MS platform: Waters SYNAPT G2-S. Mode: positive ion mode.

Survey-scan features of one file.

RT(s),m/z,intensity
792,1168.468,1.3e4
792,1169.698,9.9e3
792,1169.272,9.2e3
792,1039.289,7.2e3
792,1181.644,7.2e3
792,1112.189,6.8e3
792,1166.453,6.5e3
793,1039.459,2.6e4
793,1100.776,1.1e4
793,1036.844,1.0e4
793,933.262,8.5e3
793,1037.062,7.5e3
794,1112.368,1.3e4
794,1112.549,1.0e4
794,1101.426,9.7e3
794,984.905,7.3e3
796,113.964,1.5e4
796,246.862,6.7e3
